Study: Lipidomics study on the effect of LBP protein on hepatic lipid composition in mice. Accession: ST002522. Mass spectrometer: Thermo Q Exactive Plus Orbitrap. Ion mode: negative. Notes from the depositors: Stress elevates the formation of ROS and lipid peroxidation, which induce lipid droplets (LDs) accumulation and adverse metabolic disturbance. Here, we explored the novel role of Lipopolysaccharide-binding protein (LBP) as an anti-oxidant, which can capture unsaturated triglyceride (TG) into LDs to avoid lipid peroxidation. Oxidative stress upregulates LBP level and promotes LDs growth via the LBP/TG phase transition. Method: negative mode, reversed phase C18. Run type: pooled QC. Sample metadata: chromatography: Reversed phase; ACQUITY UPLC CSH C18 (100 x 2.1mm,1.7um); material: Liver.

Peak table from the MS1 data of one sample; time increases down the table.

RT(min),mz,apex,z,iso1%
14.64,668.608,2.3e5,1,64
14.67,678.637,4.3e5,1,47
14.67,520.832,9.0e4,-,-
14.67,988.772,8.1e4,-,-
14.69,672.604,8.9e5,1,49
14.69,699.621,3.4e5,1,52
14.69,238.930,1.8e5,-,-
14.71,652.621,6.4e5,1,44
14.71,734.528,5.7e5,1,40
14.71,828.644,4.4e5,1,58
14.71,642.593,3.3e5,-,-
14.71,698.609,2.3e5,-,-
14.71,780.515,1.3e5,-,-
14.74,720.648,8.6e5,1,54
14.74,802.555,7.2e5,1,52
14.74,710.619,4.3e5,-,-
14.74,214.998,1.1e5,-,-
14.74,896.633,1.0e5,-,-
14.76,808.565,2.4e5,-,-
14.76,239.058,1.2e5,-,-
14.78,726.656,4.0e5,1,44
14.78,223.026,2.6e5,-,-
14.78,716.629,1.7e5,-,-
14.78,1544.376,1.7e5,-,-
14.81,384.933,8.7e5,-,-
14.81,793.549,7.4e5,1,51
14.81,808.608,4.5e5,1,52
14.81,783.520,3.1e5,1,58
14.81,861.535,2.7e5,-,-
14.81,656.881,2.7e5,-,-
14.81,442.891,2.4e5,-,-
14.81,788.638,1.7e5,-,-
14.81,604.869,1.3e5,-,-
14.81,789.554,1.2e5,-,-
14.81,556.878,1.2e5,-,-
14.81,257.174,1.1e5,-,-
14.81,566.900,1.0e5,-,-
14.83,707.608,9.7e5,1,48
14.83,1336.238,5.1e5,-,-
14.83,730.551,4.4e5,1,53
14.83,588.894,4.3e5,-,-
14.83,914.778,4.3e5,1,54
14.83,728.550,4.0e5,1,47
14.83,733.640,3.5e5,1,64
14.83,738.657,3.1e5,-,-
14.83,746.593,2.8e5,-,-
14.83,598.850,2.2e5,-,-
14.83,215.091,1.5e5,-,-
14.83,316.255,1.2e5,-,-
14.83,718.851,1.1e5,-,-
14.83,453.923,1.1e5,-,-
14.83,773.490,1.0e5,-,-
14.83,458.877,9.5e4,-,-
14.83,312.873,9.4e4,-,-
14.83,240.927,8.6e4,-,-
14.85,724.639,1.9e5,-,-
14.85,724.868,1.3e5,-,-
14.85,298.245,1.2e5,-,-
14.85,401.120,1.2e5,-,-
14.85,213.013,1.1e5,-,-
14.85,308.914,1.1e5,-,-
14.85,314.930,9.9e4,-,-
14.85,271.117,9.7e4,-,-
14.85,420.903,8.1e4,-,-
14.87,306.917,3.3e5,-,-
14.87,468.893,1.6e5,-,-
14.87,650.865,1.6e5,-,-
14.87,988.769,1.4e5,-,-
14.87,204.028,1.2e5,-,-
14.87,646.853,1.1e5,-,-
14.87,444.888,9.3e4,-,-
14.87,810.525,9.1e4,-,-
14.87,334.895,8.3e4,-,-
14.87,271.190,8.3e4,-,-
14.92,380.711,2.7e5,-,-
14.92,780.515,1.1e5,-,-
14.92,430.925,8.2e4,-,-
14.94,276.797,9.8e5,-,-
14.94,698.609,7.7e5,1,47
14.94,211.881,4.2e5,-,-
14.94,262.878,3.5e5,-,-
14.94,439.885,1.4e5,-,-
14.94,862.605,1.2e5,1,54
14.94,210.948,8.3e4,-,-
14.96,1419.925,2.2e5,1,86
14.96,375.875,8.1e4,-,-
15.03,1467.922,3.7e5,1,97
15.03,1535.911,1.5e5,1,87
15.03,804.571,1.3e5,1,36
15.06,1491.922,1.1e5,1,94
15.08,725.637,5.7e5,1,46
15.08,333.133,2.2e5,-,-
15.08,776.634,1.4e5,-,-
15.08,1603.901,9.1e4,1,75
15.08,230.954,8.4e4,-,-
15.10,713.637,5.7e5,1,52
15.10,764.634,1.4e5,-,-
15.13,1517.937,9.5e5,1,85
15.13,1585.926,3.0e5,1,91
15.13,666.637,1.7e5,-,-
15.13,1653.914,1.1e5,1,100
15.15,223.026,2.0e5,-,-
15.15,1619.393,1.4e5,-,-
15.15,239.058,1.1e5,-,-
15.17,974.642,9.7e5,1,55
15.17,882.706,6.8e5,1,68
15.17,909.725,3.0e5,1,66
15.17,740.673,2.4e5,1,57
15.17,822.580,2.0e5,1,53
15.17,229.872,1.2e5,-,-
15.17,730.645,1.1e5,-,-
15.17,918.712,9.8e4,1,87
15.20,219.843,1.3e5,-,-
15.20,1433.940,1.0e5,1,100
15.22,725.637,6.3e5,1,40
15.24,380.711,2.2e5,-,-
15.24,1521.968,2.0e5,1,92
15.24,1369.909,1.4e5,1,86
15.26,1417.907,3.8e5,1,77
15.26,1486.909,9.9e4,-,-
15.26,221.840,8.3e4,-,-
15.29,1493.938,6.6e5,1,85
15.29,262.767,4.4e5,-,-
15.29,352.705,4.1e5,-,-
15.29,354.702,3.5e5,-,-
15.29,260.770,3.2e5,-,-
15.29,264.765,2.4e5,-,-
15.29,1499.977,2.2e5,-,-
15.29,356.700,1.8e5,-,-
15.29,1561.925,1.6e5,1,95
15.29,252.776,1.6e5,-,-
15.29,254.773,1.1e5,-,-
15.29,266.762,9.2e4,-,-
15.31,1579.899,1.7e5,-,-
15.31,204.939,1.1e5,-,-
15.31,1016.801,9.9e4,-,-
15.31,377.083,9.9e4,-,-
15.31,469.017,9.1e4,-,-
15.31,208.063,8.1e4,-,-
15.33,1511.909,5.5e5,-,-
15.33,444.640,3.6e5,-,-
15.33,362.873,2.2e5,1,26
15.33,355.485,1.8e5,2,38
15.33,355.736,1.4e5,-,-
15.33,710.467,1.4e5,2,94
15.33,390.904,1.2e5,-,-
15.33,491.356,1.0e5,1,36
15.36,1059.806,1.8e5,1,62
15.40,361.988,7.0e5,2,46
15.40,362.239,6.2e5,-,-
15.40,362.003,2.5e5,2,50
15.40,362.254,2.1e5,-,-
15.40,1545.925,1.4e5,-,-
15.40,1450.176,1.3e5,-,-
15.40,1448.789,1.2e5,-,-
15.40,362.741,1.1e5,-,-
15.43,723.475,9.3e5,2,94
15.43,1447.739,3.1e5,1,100
15.43,1547.875,2.1e5,1,86
15.43,1531.907,1.6e5,1,88
15.43,313.076,1.5e5,-,-
15.43,1485.908,1.3e5,-,-
15.43,1546.870,8.7e4,-,-
15.45,223.026,4.3e5,-,-
15.45,239.058,2.1e5,-,-
15.45,1475.416,9.7e4,-,-
15.47,680.652,4.0e5,-,-
15.47,1537.926,3.9e5,1,97
15.47,831.453,2.7e5,1,40
15.47,818.720,2.2e5,1,67
15.47,710.663,2.0e5,-,-
15.52,390.867,1.8e5,-,-
15.52,368.492,1.4e5,2,48
15.52,368.743,1.3e5,-,-
15.52,443.298,1.0e5,-,-
15.52,1554.908,8.2e4,-,-
15.52,1557.917,8.2e4,1,84
15.54,722.662,7.3e5,1,57
15.54,804.569,3.7e5,1,51
15.54,1563.943,3.1e5,1,85
15.54,712.633,2.2e5,-,-
15.54,736.482,1.8e5,2,68
15.54,1519.954,1.6e5,1,100
15.54,1409.937,1.4e5,1,91
15.56,1435.956,6.4e5,1,101
15.56,844.734,2.8e5,1,57
15.56,301.543,2.1e5,-,-
15.56,1605.910,1.1e5,1,84
15.59,1457.938,1.2e5,1,108
15.61,1521.967,2.3e5,1,102
15.63,316.945,2.8e5,-,-
15.63,333.133,1.6e5,-,-
15.63,384.933,1.6e5,-,-
15.63,256.953,1.3e5,-,-
15.63,452.920,1.2e5,-,-
15.63,310.929,1.2e5,-,-
15.63,239.901,1.2e5,-,-
15.63,219.843,1.1e5,-,-
15.63,380.711,9.2e4,-,-
15.63,446.903,8.2e4,-,-
15.66,352.705,7.4e5,-,-
15.66,354.702,6.5e5,1,10
15.66,444.640,6.1e5,-,-
15.66,262.767,6.0e5,-,-
15.66,260.770,5.0e5,-,-
15.66,276.797,3.8e5,-,-
15.66,215.012,3.6e5,-,-
15.66,264.765,3.6e5,-,-
15.66,446.637,3.1e5,1,11
15.66,248.959,2.4e5,-,-
15.66,252.776,2.3e5,-,-
15.66,394.888,2.1e5,-,-
15.66,211.881,1.9e5,-,-
15.66,242.941,1.7e5,-,-
15.66,254.773,1.7e5,-,-
15.66,266.762,1.5e5,-,-
15.66,367.904,1.4e5,-,-
15.66,326.901,1.2e5,-,-
15.66,1371.925,1.2e5,1,105
15.66,378.915,1.1e5,-,-
15.66,1461.972,1.1e5,1,79
15.66,358.698,9.5e4,-,-
15.66,492.106,9.2e4,-,-
15.66,221.840,8.6e4,-,-
15.68,223.026,3.2e5,-,-
15.68,1513.925,2.4e5,1,88
15.68,1419.922,2.2e5,1,101
15.68,239.058,1.7e5,-,-
15.68,299.917,1.7e5,-,-
15.68,313.076,1.5e5,-,-
15.68,377.083,1.2e5,-,-
15.68,298.852,1.2e5,-,-
15.68,1581.913,1.0e5,1,53
15.68,469.018,8.3e4,-,-
15.70,214.998,1.1e5,-,-
15.75,1539.940,3.5e5,1,96
15.75,920.765,2.7e5,-,-
15.77,362.492,4.3e5,2,39
15.77,1449.756,2.0e5,-,-
15.79,362.743,3.9e5,-,-
15.79,1450.185,2.5e5,-,-
15.79,362.507,1.7e5,2,40
15.79,1549.892,1.7e5,1,72
15.79,362.757,1.6e5,-,-
15.79,1477.430,1.3e5,-,-
15.79,1533.923,1.2e5,-,-
15.79,946.782,1.2e5,-,-
15.79,1175.338,9.6e4,-,-
15.79,1487.916,9.1e4,1,116
15.81,724.482,4.6e5,2,92
15.81,227.127,1.1e5,-,-
15.86,1497.967,9.6e5,1,92
15.86,301.542,2.0e5,-,-
15.86,831.453,9.6e4,-,-
15.88,737.490,2.7e5,2,93
15.88,223.026,1.9e5,-,-
15.88,1411.957,1.4e5,1,90
15.88,1565.955,1.4e5,1,83
15.88,239.058,1.1e5,-,-
15.88,1200.348,9.6e4,2,93
15.91,1502.000,5.4e5,1,92
15.91,1437.970,3.3e5,1,83
15.93,919.738,1.7e5,1,49
15.93,1459.953,8.1e4,1,86
15.95,810.707,7.4e5,1,53
15.95,444.640,4.0e5,-,-
15.95,902.642,3.1e5,-,-
15.95,205.838,2.6e5,-,-
15.95,242.941,1.7e5,-,-
15.95,266.762,1.3e5,-,-
15.95,1523.983,9.8e4,1,108
15.95,258.914,8.1e4,-,-
15.98,262.767,5.6e5,1,6
15.98,352.705,5.3e5,-,-
15.98,354.702,4.7e5,-,-
15.98,260.770,4.6e5,-,-
15.98,836.722,3.6e5,-,-
15.98,837.725,3.3e5,1,63
15.98,276.797,3.2e5,-,-
15.98,1463.988,3.2e5,1,89
15.98,248.959,3.0e5,-,-
15.98,316.945,2.7e5,-,-
15.98,356.700,2.6e5,-,-
15.98,211.881,2.5e5,-,-
15.98,207.835,2.4e5,-,-
15.98,394.888,2.3e5,-,-
15.98,333.133,1.7e5,-,-
15.98,367.904,1.6e5,-,-
15.98,378.916,1.3e5,-,-
15.98,310.929,1.3e5,-,-
15.98,326.901,1.3e5,-,-
15.98,384.933,1.2e5,-,-
15.98,452.920,1.1e5,-,-
15.98,229.872,8.3e4,-,-
16.00,804.572,2.0e5,1,42
16.00,766.535,1.8e5,-,-
16.00,494.103,1.4e5,-,-
16.00,802.555,1.3e5,1,52
16.00,854.587,1.2e5,-,-
16.00,492.106,1.2e5,-,-
16.00,377.083,1.1e5,-,-
16.00,830.588,9.0e4,-,-
16.00,221.840,8.8e4,-,-
16.00,209.832,8.3e4,-,-
16.02,1373.940,1.7e5,1,78
16.02,299.917,1.5e5,-,-
16.02,252.776,1.1e5,-,-
16.02,208.063,8.8e4,-,-
16.05,1399.955,8.9e5,1,82
16.05,1541.955,1.9e5,1,70
16.05,239.058,1.5e5,-,-
16.05,872.766,9.9e4,-,-
16.05,469.018,8.5e4,-,-
16.07,223.026,2.8e5,-,-
16.07,1164.349,2.5e5,-,-
16.07,232.929,1.8e5,1,17
16.07,362.996,1.6e5,2,42
16.07,313.076,1.1e5,-,-
16.07,229.935,9.1e4,-,-
16.07,1551.908,8.7e4,1,72
16.07,849.767,8.3e4,-,-
16.09,712.482,3.2e5,2,90
16.09,1188.854,2.9e5,2,141
16.09,1201.862,2.1e5,2,174
16.09,363.247,1.4e5,-,-
16.09,1176.349,1.2e5,2,207
16.12,1499.982,4.8e5,1,76
16.12,216.005,2.0e5,-,-
16.12,699.474,9.9e4,2,70
16.12,1138.838,9.2e4,2,99
16.14,738.497,9.0e5,2,80
16.14,1151.845,2.3e5,2,116
16.16,1164.851,3.3e5,2,96
16.16,1177.356,3.0e5,2,85
16.16,1163.846,2.2e5,-,-
16.16,1504.015,2.1e5,1,81
16.18,1000.829,5.0e5,1,66
16.18,751.505,1.3e5,2,66
16.21,948.797,9.6e5,1,73
16.21,723.474,1.1e5,-,-
16.21,1191.369,9.8e4,-,-
16.21,219.890,9.5e4,-,-
16.21,221.887,9.2e4,-,-
16.23,763.605,8.7e5,1,55
16.23,974.813,8.6e5,1,66
16.23,223.026,3.8e5,-,-
16.23,789.621,2.1e5,1,48
16.23,723.976,1.9e5,-,-
16.23,239.058,1.7e5,-,-
16.23,313.076,1.4e5,-,-
16.23,215.866,1.2e5,-,-
16.23,732.498,1.2e5,-,-
16.23,1439.986,8.8e4,1,99
16.25,849.693,8.1e5,1,64
16.25,875.708,2.5e5,1,49
16.25,823.678,1.4e5,1,59
16.25,1466.003,1.2e5,1,76
16.25,310.929,8.4e4,-,-
16.27,256.953,2.0e5,-,-
16.27,326.901,9.9e4,-,-
16.30,766.535,1.8e5,1,55
16.30,1375.956,1.2e5,1,71
16.30,276.797,1.2e5,-,-
16.30,951.817,9.8e4,-,-
16.30,333.133,9.5e4,-,-
16.32,207.835,5.4e5,-,-
16.32,205.838,4.9e5,-,-
16.32,1423.954,2.2e5,1,92
16.32,209.832,1.5e5,-,-
16.32,492.106,1.5e5,-,-
16.32,737.590,1.4e5,1,45
16.32,805.618,1.3e5,1,70
16.32,494.103,1.2e5,-,-
16.32,211.881,9.5e4,-,-
16.32,799.582,9.4e4,-,-
16.34,1455.005,7.5e5,1,54
16.34,988.829,2.3e5,1,72
16.34,1140.350,1.5e5,1,44
16.34,924.798,1.3e5,-,-
16.34,255.820,1.1e5,-,-
16.34,257.817,1.0e5,-,-
16.34,1140.851,8.5e4,2,78
16.37,713.490,7.0e5,2,93
16.37,726.497,5.5e5,2,78
16.37,1480.016,4.8e5,1,85
16.37,700.482,4.3e5,2,75
16.37,1152.855,2.4e5,2,116
16.37,1165.862,2.3e5,2,112
16.37,1178.869,1.7e5,2,146
16.37,1191.875,9.2e4,2,128
16.39,874.782,6.1e5,1,56
16.39,739.505,3.5e5,2,76
16.39,926.813,2.6e5,1,60
16.39,963.816,2.4e5,1,38
16.41,900.797,3.6e5,1,65
16.44,387.112,2.6e5,-,-
16.44,276.797,1.2e5,-,-
16.46,901.724,1.6e5,1,59
16.53,1121.914,1.0e5,1,78
16.55,1095.899,2.2e5,1,77
